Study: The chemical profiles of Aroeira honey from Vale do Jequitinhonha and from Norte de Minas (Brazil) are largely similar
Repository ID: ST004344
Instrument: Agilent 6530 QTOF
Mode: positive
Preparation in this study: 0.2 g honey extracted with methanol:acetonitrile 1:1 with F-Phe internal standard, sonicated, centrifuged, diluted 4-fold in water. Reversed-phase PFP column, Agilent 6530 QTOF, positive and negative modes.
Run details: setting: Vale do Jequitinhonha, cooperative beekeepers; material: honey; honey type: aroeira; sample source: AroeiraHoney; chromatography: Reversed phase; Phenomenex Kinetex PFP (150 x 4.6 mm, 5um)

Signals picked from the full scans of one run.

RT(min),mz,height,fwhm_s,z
10.35,350.106,1.2e3,6,-
10.35,271.115,1.1e3,3,-
10.35,367.128,3.3e3,4,-
10.35,234.147,1.6e3,18,-
10.35,137.061,1.2e3,4,-
10.36,213.102,4.9e3,4,-
10.36,361.141,2.4e3,3,-
10.36,359.226,1.5e3,3,-
10.36,116.930,1.1e3,6,-
10.37,195.091,4.5e3,4,1
10.37,116.974,1.5e3,7,-
10.38,241.104,1.7e3,5,-
10.38,327.136,1.1e3,11,-
10.39,129.101,1.8e3,3,-
10.39,395.161,1.8e3,4,-
10.39,137.098,1.2e3,5,-
10.40,127.073,1.1e3,22,-
10.40,473.827,1.1e3,8,-
10.40,137.095,1.7e3,8,-
10.40,217.107,1.7e3,10,-
10.40,305.153,1.3e3,4,-
10.40,365.110,1.2e3,3,-
10.41,120.081,4.3e3,5,-
10.41,207.100,3.5e3,4,-
10.41,267.063,2.9e3,28,-
10.41,119.085,2.6e3,6,-
10.41,248.133,2.0e3,6,-
10.41,147.116,1.9e3,7,-
10.41,371.163,1.8e3,2,1
10.41,109.075,1.7e3,4,-
10.41,139.075,1.3e3,9,-
10.41,136.076,1.2e3,4,-
10.41,288.125,1.2e3,2,-
10.41,145.066,1.1e3,8,-
10.41,425.171,1.1e3,5,-
10.42,165.127,3.0e3,5,-
10.42,121.100,2.8e3,7,-
10.42,185.070,2.7e3,4,-
10.42,293.127,2.3e3,7,-
10.42,131.085,1.6e3,12,-
10.42,421.205,1.2e3,4,-
10.42,159.080,1.2e3,8,-
10.42,310.120,1.1e3,13,-
10.42,402.163,1.1e3,17,-
10.43,284.222,4.8e3,4,1
10.43,309.102,2.4e3,6,-
10.43,503.305,1.6e3,4,-
10.43,414.270,1.5e3,25,-
10.44,189.127,3.7e3,8,-
10.44,264.101,1.6e3,4,-
10.44,520.333,1.4e3,3,-
10.44,227.112,1.4e3,5,-
10.45,197.069,2.2e3,5,-
10.45,287.110,2.0e3,12,-
10.45,353.114,1.3e3,6,-
10.45,217.105,1.3e3,3,-
10.45,111.080,1.2e3,6,-
10.46,195.033,2.7e3,7,-
10.46,263.127,2.3e3,5,1
10.46,184.090,2.1e3,7,-
10.46,497.193,1.6e3,3,-
10.46,219.059,1.5e3,8,-
10.46,245.081,1.3e3,5,-
10.46,139.006,1.2e3,8,-
10.46,295.158,1.2e3,4,-
10.46,184.093,2.9e3,5,-
10.46,273.102,2.2e3,4,-
10.46,167.062,2.1e3,6,-
10.46,312.165,1.7e3,4,-
10.46,328.142,1.6e3,6,-
10.46,211.004,1.4e3,9,-
10.46,343.170,1.3e3,4,-
10.46,503.205,1.1e3,4,-
10.47,123.116,4.7e3,5,-
10.47,293.100,2.6e3,3,-
10.47,179.066,1.4e3,6,-
10.47,225.146,1.2e3,5,-
10.47,291.115,1.1e3,7,-
10.47,126.968,1.1e3,19,-
10.47,373.143,1.1e3,7,-
10.48,347.121,3.0e3,21,-
10.48,393.109,2.3e3,6,-
10.48,455.186,1.1e3,3,-
10.49,315.156,2.4e3,15,-
10.49,124.991,1.4e3,10,-
10.49,201.124,1.4e3,8,-
10.49,305.155,1.3e3,8,-
10.49,245.075,1.1e3,6,-
10.50,459.191,1.5e3,5,-
10.50,363.114,1.2e3,20,-
10.51,374.197,2.8e3,5,-
10.51,134.892,1.2e3,10,-
10.51,213.105,1.1e3,5,-
10.52,249.145,3.0e3,3,-
10.52,209.153,2.7e3,5,-
10.52,200.059,2.0e3,11,-
10.52,125.095,1.7e3,4,-
10.52,138.090,1.7e3,10,-
10.52,191.142,1.4e3,3,-
10.52,317.115,1.3e3,4,-
10.52,273.183,1.1e3,18,-
10.53,355.130,3.2e3,5,1
10.53,377.215,1.2e3,9,-
10.53,279.163,1.1e3,4,-
10.54,113.963,1.7e3,37,-
10.54,243.942,1.2e3,11,-
10.54,167.035,1.2e3,10,-
10.55,186.150,1.3e3,4,-
10.56,323.138,1.9e3,5,-
10.56,371.158,1.6e3,4,-
10.56,311.102,1.5e3,4,-
10.56,249.108,1.3e3,4,-
10.56,351.135,1.3e3,6,-
10.56,197.048,2.9e3,5,-
10.56,241.140,2.4e3,4,-
10.56,303.178,1.5e3,12,-
10.56,170.995,1.2e3,9,-
10.56,119.087,1.1e3,13,-
10.56,289.123,1.1e3,6,-
10.57,333.153,2.5e3,6,-
10.57,199.063,2.3e3,6,-
10.57,109.075,2.1e3,8,-
10.57,393.299,1.9e3,8,-
10.57,155.069,1.2e3,6,-
10.58,281.092,3.9e3,4,1
10.58,173.080,2.3e3,7,-
10.58,201.122,1.5e3,43,-
10.58,369.145,1.3e3,6,-
10.58,249.113,1.1e3,6,-
10.59,149.099,1.2e3,6,-
10.59,141.957,1.1e3,52,-
10.61,165.054,3.1e3,6,-
10.61,217.106,2.4e3,8,-
10.61,152.903,1.2e3,20,-
10.61,239.130,1.1e3,4,-
10.62,339.132,4.2e3,5,1
10.62,287.105,1.3e3,4,-
10.62,179.142,2.6e3,42,-
10.62,261.127,2.3e3,12,-
10.62,371.164,1.9e3,5,-
10.62,363.117,1.7e3,5,-
10.62,460.277,1.6e3,4,-
10.62,302.993,1.5e3,3,-
10.62,122.128,1.4e3,6,-
10.62,240.992,1.2e3,2,-
10.63,355.104,2.2e3,4,-
10.63,305.156,1.5e3,5,-
10.63,186.044,1.2e3,2,-
10.63,256.967,1.2e3,4,-
10.63,116.977,1.1e3,5,-
10.64,235.043,2.7e3,2,-
10.64,189.051,2.2e3,4,-
10.64,280.096,1.7e3,4,-
10.64,133.100,1.7e3,15,-
10.64,383.151,1.6e3,5,-
10.64,367.068,1.6e3,10,-
10.64,153.137,1.1e3,32,-
10.65,167.066,2.2e3,5,-
10.65,289.126,1.6e3,10,-
10.65,313.173,1.1e3,8,-
10.65,271.086,1.1e3,8,-
10.65,188.069,1.1e3,4,-
10.66,517.225,3.5e3,5,1
10.66,356.176,2.6e3,6,-
10.66,129.101,1.9e3,24,-
10.67,151.111,1.8e3,17,-
10.67,317.120,1.6e3,9,-
10.67,150.111,2.1e3,6,-
10.67,213.067,1.7e3,6,-
10.67,213.044,1.5e3,13,-
10.67,327.138,1.2e3,3,-
10.67,268.063,1.1e3,19,-
10.68,306.179,1.2e3,4,-
10.68,292.143,1.1e3,4,-
10.69,135.043,3.6e3,10,-
10.69,379.098,1.4e3,3,-
10.69,335.142,1.2e3,7,-
10.69,161.094,1.1e3,19,-
10.69,114.065,1.1e3,31,-
10.70,210.123,2.8e3,15,-
10.70,421.153,2.3e3,5,-
10.70,174.090,1.6e3,5,-
10.70,564.358,1.5e3,4,-
10.70,324.134,1.5e3,5,-
10.70,416.129,1.4e3,5,-
10.70,217.017,1.1e3,5,-
10.71,161.060,3.2e3,8,-
10.71,383.123,2.5e3,4,-
10.71,250.999,1.6e3,2,-
10.71,365.106,1.4e3,9,-
10.71,297.004,1.1e3,4,-
10.71,334.156,1.1e3,7,-
10.72,281.033,4.7e3,5,1
10.72,109.065,4.5e3,11,-
10.72,369.146,3.5e3,5,-
10.72,105.069,3.3e3,15,-
10.72,329.171,3.1e3,29,1
10.72,453.085,2.8e3,3,-
10.72,134.071,2.6e3,5,-
10.72,123.080,2.5e3,4,-
10.72,627.174,2.2e3,3,-
10.72,150.124,1.9e3,6,-
10.72,354.982,1.3e3,4,-
10.72,266.058,1.3e3,5,-
10.72,513.181,1.2e3,3,-
10.73,220.096,3.9e3,4,-
10.73,265.055,3.6e3,3,-
10.73,219.061,3.4e3,6,-
10.73,263.088,3.0e3,4,-
10.73,267.112,2.3e3,23,-
10.73,118.041,1.9e3,4,-
10.73,120.056,1.7e3,4,-
10.73,303.147,1.7e3,5,-
10.73,447.073,1.5e3,3,-
10.73,256.107,1.5e3,4,-
10.73,107.048,1.5e3,8,-
10.73,221.044,1.4e3,4,-
10.73,114.091,1.3e3,19,-
10.73,441.805,1.3e3,7,-
10.73,255.083,1.3e3,5,-
10.73,255.028,1.2e3,4,-
10.73,202.084,1.1e3,4,-
10.73,190.049,1.1e3,4,-
10.73,151.075,4.0e3,5,-
10.73,179.069,2.6e3,13,-
10.73,135.079,2.5e3,6,-
10.73,333.004,2.2e3,5,-
10.73,109.010,2.0e3,3,-
10.73,108.055,1.9e3,4,-
10.73,119.047,1.7e3,5,-
10.73,210.126,1.6e3,5,-
10.73,103.053,1.5e3,10,-
10.73,441.801,1.4e3,31,-
10.73,415.090,1.2e3,5,-
10.74,335.097,2.6e3,14,-
10.74,350.107,2.0e3,3,-
10.74,361.143,1.3e3,7,-
10.74,292.986,1.1e3,5,-
10.75,189.065,2.9e3,4,-
10.75,287.112,1.4e3,7,-
10.75,211.026,1.3e3,7,-
10.75,353.301,1.1e3,26,-
10.75,137.964,1.1e3,11,-
10.76,401.161,2.6e3,5,1
10.76,373.182,2.2e3,6,-
10.76,280.098,1.3e3,4,-
10.76,346.122,1.3e3,4,-
10.76,268.066,1.3e3,5,-
10.76,366.148,1.2e3,2,-
10.76,353.157,1.2e3,4,-
10.76,365.184,1.1e3,3,-
10.77,363.131,4.6e3,5,1
10.77,371.168,2.0e3,4,-
10.77,318.163,1.3e3,4,-
10.77,128.949,1.2e3,4,-
10.77,198.052,1.2e3,4,-
10.77,127.073,1.1e3,9,-
10.77,404.159,1.1e3,5,-
10.78,363.133,4.2e3,3,1
10.78,176.069,2.8e3,4,-
10.78,371.126,1.9e3,6,-
10.78,285.124,1.6e3,15,-
10.78,214.017,1.4e3,3,-
10.78,317.117,1.3e3,13,-
10.78,260.022,1.3e3,4,-
10.78,158.059,3.6e3,5,-
10.78,223.093,1.8e3,10,-
10.78,363.171,1.3e3,11,-
10.78,312.136,1.1e3,7,-
10.79,145.075,2.7e3,15,-
10.79,351.095,2.7e3,32,-
10.79,150.115,1.8e3,6,-
10.79,353.151,1.6e3,10,-
10.79,249.139,1.4e3,4,-
10.79,303.143,1.4e3,8,-
10.79,348.127,1.3e3,4,-
10.79,186.146,1.1e3,8,-
10.80,245.078,1.5e3,13,-
10.80,273.183,1.2e3,9,-
10.80,122.128,1.2e3,7,-
10.81,150.091,4.0e3,5,-
10.81,137.095,1.5e3,17,-
10.81,425.171,1.4e3,8,-
10.82,261.124,2.2e3,12,-
10.82,943.992,1.9e3,7,-
10.82,150.126,1.7e3,4,-
10.82,265.023,1.4e3,8,-
10.83,135.116,2.2e3,5,-
10.83,315.157,2.0e3,17,-
10.83,139.074,1.8e3,6,-
10.83,119.084,1.5e3,9,-
10.83,116.931,1.4e3,4,-
10.83,244.127,1.3e3,3,-
10.83,330.176,1.2e3,10,-
10.83,163.112,2.3e3,4,-
10.83,121.100,1.9e3,14,-
10.83,187.111,1.9e3,4,-
10.83,210.124,1.6e3,6,-
10.83,159.086,1.3e3,4,-
10.83,291.112,1.3e3,9,-
10.83,159.116,1.2e3,4,-
10.83,327.136,1.1e3,8,-
10.84,271.115,2.6e3,5,-
10.84,307.086,2.6e3,4,-
10.84,400.218,2.1e3,3,-
10.84,195.136,1.5e3,4,-
10.84,181.122,1.5e3,4,-
10.84,249.141,1.4e3,5,-
10.85,111.080,4.1e3,4,-
10.85,177.125,2.8e3,4,-
10.85,261.123,1.8e3,6,-
10.85,125.060,1.1e3,6,-
10.86,307.144,1.2e3,11,-
10.86,245.074,1.2e3,7,-
10.87,149.056,2.5e3,13,-
10.87,439.184,2.5e3,6,-
10.87,331.143,2.2e3,3,1
10.87,150.112,1.8e3,3,-
10.87,105.035,1.3e3,3,-
10.87,279.160,1.2e3,19,-
10.87,441.800,1.1e3,21,-
10.88,333.151,3.2e3,7,1
10.88,439.189,2.6e3,6,1
10.88,309.125,2.0e3,8,-
10.88,278.080,1.8e3,3,-
10.89,365.113,2.3e3,4,-
10.89,372.218,1.6e3,9,-
10.89,126.967,1.5e3,9,-
10.89,345.151,1.5e3,21,-
10.89,128.956,1.3e3,6,-
10.89,282.122,1.2e3,3,-
10.89,164.929,1.1e3,16,-
10.89,137.963,1.1e3,13,-
10.89,325.270,1.1e3,28,-
10.89,109.072,1.9e3,7,-
10.89,178.085,1.5e3,6,-
10.89,374.193,1.3e3,4,-
10.89,325.212,1.1e3,5,-
10.90,175.006,2.4e3,4,-
10.90,132.080,1.6e3,8,-
10.90,409.089,1.5e3,17,-
10.90,313.174,1.2e3,14,-
10.91,253.105,1.8e3,6,-
10.91,504.300,1.7e3,3,-
10.91,357.188,1.6e3,10,-
10.91,167.106,1.6e3,8,-
10.91,105.032,1.1e3,5,-
10.92,331.137,1.4e3,6,-
10.92,382.149,1.4e3,5,-
10.92,289.127,1.3e3,11,-
10.93,347.203,2.2e3,12,-
10.93,387.156,1.9e3,4,-
10.93,195.100,1.3e3,8,-
10.93,363.108,1.1e3,3,-
10.93,399.146,1.1e3,4,-
10.94,318.162,2.5e3,5,1
10.94,327.143,1.3e3,6,-
10.94,369.057,1.2e3,8,-
10.94,193.049,1.1e3,5,-
10.94,293.128,4.1e3,5,1
10.95,613.340,4.1e3,4,1
10.95,318.166,2.2e3,5,-
10.95,389.151,2.0e3,4,-
10.95,265.099,1.5e3,4,-
10.95,361.143,1.5e3,4,-
10.95,339.139,1.4e3,3,-
10.95,311.140,1.2e3,26,-
10.95,425.172,1.2e3,4,-
10.96,245.113,2.1e3,5,-
10.96,382.147,1.7e3,25,-
10.96,305.154,1.6e3,21,-
10.96,301.189,1.6e3,6,-
10.96,160.078,1.4e3,3,-
10.96,150.111,1.4e3,5,-
10.96,167.033,1.3e3,19,-
10.96,295.188,1.2e3,6,-
10.97,325.103,3.3e3,5,-
10.97,261.130,1.9e3,19,-
10.97,344.133,1.7e3,4,-
10.97,282.109,1.7e3,3,-
10.97,271.117,1.5e3,5,-
10.97,227.107,1.5e3,3,-
10.97,371.033,1.2e3,3,-
10.97,326.143,1.1e3,5,-
10.98,109.075,2.0e3,11,-
10.98,175.113,1.9e3,3,-
10.98,159.081,1.6e3,11,-
10.98,203.105,1.6e3,4,-
10.98,239.091,1.6e3,4,-
10.98,360.110,1.5e3,4,-
10.98,283.113,1.3e3,9,-
10.98,147.078,1.2e3,7,-
10.98,163.073,1.1e3,6,-
10.99,333.155,2.9e3,15,-
10.99,376.082,1.7e3,5,1
10.99,360.177,1.6e3,4,-
10.99,239.088,1.5e3,5,-
10.99,257.103,1.2e3,3,-
11.00,187.085,2.5e3,5,-
11.00,256.108,1.7e3,4,-
